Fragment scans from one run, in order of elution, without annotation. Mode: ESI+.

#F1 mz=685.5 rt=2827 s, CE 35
#m/z, RA
313.4, 1.52
317.4, 8.42
341.1, 3.46
429.0, 6.74
430.0, 1.92
571.5, 3.04
573.4, 100.00
574.4, 1.40
625.8, 1.15
635.4, 1.02
638.1, 1.08
639.2, 1.90
640.2, 1.03
644.0, 1.01
649.6, 1.95
666.3, 1.53
667.3, 3.82

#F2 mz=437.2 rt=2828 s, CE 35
#m/z, RA
169.1, 1.51
228.1, 2.04
229.1, 2.86
237.2, 1.74
239.1, 5.22
259.1, 1.01
265.4, 1.15
273.0, 1.63
287.2, 2.30
303.1, 100.00
304.1, 12.33
313.1, 1.20
360.3, 1.48
377.3, 6.66
378.4, 2.32
390.8, 3.08
393.2, 1.25
400.8, 1.38
408.3, 1.33
416.9, 2.46
417.6, 1.25
418.3, 1.65
419.2, 1.05
420.7, 3.20
421.4, 1.15

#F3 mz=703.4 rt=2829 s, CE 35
#m/z, RA
347.2, 1.55
533.4, 1.02
541.4, 100.00
542.4, 28.20
543.4, 3.08
573.4, 29.86
574.4, 11.07
683.8, 1.21
685.1, 20.13
686.2, 5.01

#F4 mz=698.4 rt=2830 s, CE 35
#m/z, RA
247.2, 2.15
265.3, 4.50
283.2, 2.62
339.3, 36.55
357.2, 100.00
501.2, 9.12
518.6, 55.57
537.4, 2.90
634.4, 1.52
650.9, 1.59
663.2, 7.90
679.6, 2.35
680.6, 8.04

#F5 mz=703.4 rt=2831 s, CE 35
#m/z, RA
347.2, 1.87
533.4, 1.23
541.3, 100.00
542.3, 32.01
543.4, 4.49
573.4, 21.19
574.4, 5.59
684.3, 1.88
685.1, 14.90
686.1, 4.74

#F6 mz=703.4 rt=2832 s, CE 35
#m/z, RA
347.2, 1.91
541.3, 100.00
542.4, 26.86
543.4, 4.44
573.4, 17.30
574.5, 5.58
685.1, 13.49
686.1, 2.51

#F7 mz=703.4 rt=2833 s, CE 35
#m/z, RA
347.2, 1.66
541.3, 100.00
542.4, 31.20
543.5, 4.00
573.4, 15.55
574.4, 7.26
684.5, 1.93
685.1, 10.03
686.1, 3.03

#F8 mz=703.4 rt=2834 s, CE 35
#m/z, RA
347.1, 1.57
541.3, 100.00
542.4, 28.22
543.4, 3.62
573.4, 15.45
574.4, 7.57
684.5, 2.44
685.2, 9.07
686.3, 1.72

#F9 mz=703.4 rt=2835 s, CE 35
#m/z, RA
347.2, 1.70
421.1, 1.09
457.3, 1.07
541.4, 100.00
542.4, 24.80
543.3, 2.90
573.4, 13.93
574.5, 5.41
684.5, 2.07
685.1, 9.42
686.1, 2.01

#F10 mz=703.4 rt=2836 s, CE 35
#m/z, RA
347.2, 1.92
421.2, 1.12
456.7, 2.53
533.2, 1.05
541.3, 100.00
542.3, 26.95
543.3, 3.96
573.4, 16.69
574.5, 5.44
684.5, 1.10
685.1, 10.43
686.3, 3.42

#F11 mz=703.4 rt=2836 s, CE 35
#m/z, RA
347.0, 2.73
456.6, 1.86
457.3, 2.02
533.4, 1.32
541.4, 100.00
542.3, 31.62
543.4, 3.32
573.4, 19.30
574.5, 8.93
684.5, 1.04
685.1, 11.94
686.2, 1.98

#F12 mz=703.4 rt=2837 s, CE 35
#m/z, RA
347.1, 1.15
421.2, 1.15
456.8, 6.47
457.8, 2.05
533.3, 1.44
541.4, 100.00
542.4, 38.31
543.4, 3.40
573.5, 20.96
574.6, 7.76
684.3, 2.87
685.1, 9.96
686.0, 4.12

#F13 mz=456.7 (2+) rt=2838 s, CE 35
#m/z, RA
130.2, 2.31
177.0, 18.80
243.0, 3.14
289.1, 3.54
340.6, 6.90
362.2, 2.62
376.2, 30.27
392.3, 17.30
395.4, 5.18
409.4, 9.63
410.6, 3.34
419.3, 87.11
420.2, 9.07
425.1, 2.43
432.5, 3.18
440.5, 33.57
441.3, 27.12
442.5, 1.99
448.1, 30.71
448.8, 14.28
574.4, 2.92
575.3, 12.96
576.3, 6.71
577.4, 2.93
605.2, 6.38
606.2, 16.14
607.3, 100.00
608.3, 34.38
609.4, 6.87
637.2, 15.55
638.3, 7.84
639.4, 3.12
679.7, 1.94
783.2, 54.05
784.2, 24.30
785.2, 5.55

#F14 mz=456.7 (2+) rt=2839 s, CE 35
#m/z, RA
130.1, 3.31
177.0, 21.75
243.0, 4.29
244.9, 2.85
289.2, 3.37
340.8, 6.55
362.4, 7.22
376.1, 23.02
376.8, 7.54
392.1, 19.40
392.9, 6.71
395.0, 5.33
409.3, 8.95
410.2, 3.03
419.2, 55.96
419.9, 33.42
425.2, 4.82
426.5, 3.49
431.7, 3.87
432.9, 4.05
440.7, 49.02
441.7, 9.59
448.3, 42.58
574.4, 2.90
575.3, 22.08
576.4, 6.51
605.3, 7.16
606.3, 19.58
607.3, 100.00
608.3, 45.87
609.4, 9.38
637.2, 13.67
638.4, 5.11
783.2, 65.72
784.2, 27.17
785.2, 9.06

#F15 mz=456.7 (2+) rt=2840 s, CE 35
#m/z, RA
177.1, 20.30
243.2, 4.17
289.1, 2.97
340.7, 7.10
362.2, 3.03
362.9, 2.53
376.3, 25.34
392.1, 17.26
392.8, 5.43
395.2, 6.00
409.3, 7.63
410.2, 4.86
419.4, 76.22
420.3, 12.37
425.2, 4.46
427.0, 5.99
432.5, 4.14
440.8, 58.30
441.8, 9.71
448.3, 44.53
449.4, 4.57
574.4, 3.12
575.3, 11.83
576.3, 9.41
605.3, 6.52
606.4, 28.86
607.4, 100.00
608.4, 34.77
609.3, 7.42
637.2, 12.01
638.3, 5.86
639.2, 3.11
680.0, 3.58
783.2, 72.85
784.2, 35.21
785.3, 8.66

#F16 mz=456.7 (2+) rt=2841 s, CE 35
#m/z, RA
130.0, 3.18
177.1, 30.69
243.1, 6.01
340.6, 5.21
362.3, 5.75
376.0, 15.76
376.6, 10.56
377.4, 2.49
392.2, 24.33
395.1, 6.68
409.2, 12.67
410.5, 3.15
419.4, 79.44
420.4, 11.60
425.4, 3.45
426.6, 3.95
427.3, 2.55
432.4, 5.32
440.7, 67.04
441.9, 8.17
448.3, 47.78
545.4, 2.50
547.5, 3.38
575.3, 17.04
576.3, 7.53
605.3, 10.21
606.3, 26.61
607.3, 100.00
608.4, 41.80
609.4, 11.90
637.4, 13.87
638.4, 4.66
639.2, 3.25
783.2, 61.18
784.2, 24.39
785.3, 7.74

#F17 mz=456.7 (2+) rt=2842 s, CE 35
#m/z, RA
177.1, 16.80
243.0, 6.77
245.1, 3.92
289.1, 3.27
340.6, 11.38
362.3, 4.15
376.1, 20.61
376.9, 2.40
392.2, 23.63
393.3, 3.69
395.3, 6.40
403.3, 3.09
409.2, 9.37
419.3, 77.00
420.3, 13.11
426.7, 6.01
432.5, 6.28
440.8, 56.54
441.7, 8.29
448.1, 32.06
448.9, 17.37
545.2, 2.76
575.3, 15.81
576.4, 7.45
577.2, 3.40
605.3, 8.04
606.3, 20.51
607.4, 100.00
608.3, 42.77
609.3, 9.46
637.3, 16.64
638.2, 5.20
639.2, 3.90
783.2, 63.33
784.2, 27.88
785.2, 9.78

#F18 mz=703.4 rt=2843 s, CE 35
#m/z, RA
347.1, 2.81
456.8, 4.75
533.2, 1.41
541.4, 100.00
542.4, 29.98
543.4, 4.50
573.4, 33.42
574.4, 13.40
683.5, 1.30
685.0, 25.56
686.2, 4.09

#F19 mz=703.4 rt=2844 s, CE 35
#m/z, RA
347.2, 1.46
456.7, 4.07
457.6, 1.34
533.4, 2.21
541.3, 100.00
542.3, 28.27
543.5, 4.08
573.4, 36.50
574.4, 12.68
685.0, 23.80
686.2, 5.12

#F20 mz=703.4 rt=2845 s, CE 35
#m/z, RA
347.0, 1.46
421.2, 1.08
456.8, 3.65
541.3, 100.00
542.4, 30.20
543.4, 3.11
573.4, 37.92
574.5, 16.09
589.3, 1.30
684.6, 4.91
685.2, 21.14
686.2, 5.89

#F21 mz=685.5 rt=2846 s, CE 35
#m/z, RA
261.3, 1.33
317.3, 7.69
340.9, 2.22
354.9, 1.00
358.8, 1.17
429.0, 8.59
430.1, 1.76
517.9, 1.12
571.7, 1.74
573.4, 100.00
627.3, 18.31
628.4, 5.36
635.7, 1.62
638.4, 1.23
639.4, 1.04
643.1, 1.20
647.5, 1.19
648.8, 1.04
649.4, 1.13
665.2, 2.17
666.2, 1.17
667.3, 3.74
668.3, 1.27

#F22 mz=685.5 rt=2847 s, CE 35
#m/z, RA
313.5, 1.05
317.3, 9.14
341.1, 2.26
355.2, 1.02
429.0, 6.72
430.0, 1.27
549.5, 1.31
571.4, 2.48
573.4, 100.00
625.5, 1.81
627.3, 18.69
628.3, 4.25
637.5, 1.15
638.4, 2.94
639.3, 1.59
648.8, 1.16
649.7, 1.58
665.4, 2.09
666.1, 1.94
667.5, 3.86

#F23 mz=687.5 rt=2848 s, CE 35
#m/z, RA
313.3, 2.88
317.3, 5.93
318.3, 2.82
342.2, 1.29
365.4, 1.15
429.1, 3.66
430.0, 3.40
431.0, 1.96
484.9, 1.38
551.0, 2.22
573.4, 69.24
574.4, 88.43
575.4, 100.00
619.3, 1.13
627.3, 20.15
628.2, 11.57
629.3, 2.17
640.2, 2.29
641.0, 2.32
647.2, 1.31
649.1, 1.00
653.2, 1.38
667.4, 4.10
668.5, 1.42
669.5, 1.41

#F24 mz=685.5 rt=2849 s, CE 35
#m/z, RA
243.3, 1.56
261.3, 1.01
317.3, 6.49
341.0, 3.64
429.0, 7.35
430.0, 1.52
431.2, 1.81
542.4, 1.03
571.3, 2.36
573.4, 100.00
626.7, 2.48
627.4, 12.33
628.2, 3.58
635.5, 1.17
637.5, 1.66
638.4, 1.53
639.3, 2.08
649.4, 1.46
665.3, 1.45
666.0, 1.26
667.7, 2.50

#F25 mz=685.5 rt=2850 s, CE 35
#m/z, RA
313.3, 1.55
317.3, 6.23
341.0, 1.33
355.1, 1.09
429.0, 6.93
430.0, 2.53
430.9, 1.22
542.4, 1.18
571.5, 1.68
573.4, 100.00
627.4, 11.76
628.3, 2.34
637.3, 1.31
638.4, 1.48
639.1, 1.13
665.6, 3.02
666.8, 1.85
667.4, 1.53

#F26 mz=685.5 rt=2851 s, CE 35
#m/z, RA
313.4, 1.18
317.2, 7.13
341.2, 2.70
355.1, 1.04
429.0, 7.19
430.1, 2.21
571.5, 1.26
573.4, 100.00
574.4, 1.63
627.3, 7.98
628.3, 4.45
638.6, 1.45
639.6, 1.20
648.4, 1.04
651.5, 1.27
665.4, 1.36
666.5, 1.46
667.5, 3.98

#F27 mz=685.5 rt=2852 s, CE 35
#m/z, RA
243.3, 1.44
313.4, 1.33
317.2, 8.22
341.1, 2.77
429.1, 4.38
430.0, 1.64
571.3, 2.17
573.4, 100.00
574.5, 1.26
627.2, 8.65
628.3, 2.31
641.6, 1.23
650.1, 1.20
665.5, 2.17
667.1, 4.63
668.3, 1.42

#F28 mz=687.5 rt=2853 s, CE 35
#m/z, RA
243.2, 1.07
313.5, 1.63
317.3, 9.23
318.3, 3.25
341.0, 1.01
365.4, 1.16
407.3, 1.82
429.1, 3.21
430.0, 3.29
431.0, 3.40
523.4, 1.10
573.5, 93.99
574.5, 100.00
575.4, 98.54
603.9, 1.37
626.8, 1.39
627.4, 9.74
628.4, 4.82
629.3, 1.48
639.5, 1.76
640.5, 2.99
641.7, 1.54
650.4, 1.13
653.4, 1.38
667.4, 4.35
668.3, 2.84
669.6, 2.46
670.7, 1.82

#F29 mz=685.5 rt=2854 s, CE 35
#m/z, RA
313.4, 1.00
317.3, 6.76
340.9, 2.01
355.1, 1.01
428.9, 6.01
430.1, 1.23
431.1, 1.08
571.5, 2.57
573.4, 100.00
574.4, 1.40
627.3, 3.88
628.4, 1.44
635.3, 1.20
637.6, 1.11
638.5, 2.00
647.4, 1.00
649.4, 1.51
651.2, 1.54
665.4, 2.51
666.6, 1.68
667.4, 2.60
668.4, 1.22

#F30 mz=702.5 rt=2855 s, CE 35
#m/z, RA
317.2, 1.28
429.0, 1.15
538.4, 1.33
539.3, 1.34
541.3, 52.93
542.3, 13.72
573.4, 100.00
589.4, 3.34
655.5, 1.57
656.8, 1.04
659.5, 1.33
664.9, 1.91
666.2, 2.30
683.3, 1.97
684.4, 6.60
685.1, 43.65

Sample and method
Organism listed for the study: Arabidopsis thaliana
Instrument: LTQ-FT (Thermo Fisher Scientific)
This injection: tissue: culture cell; ecotype: T87; organism: Arabidopsis thaliana
Project: Arabidopsis thaliana T87 culture cell metabolite analysis
Accession: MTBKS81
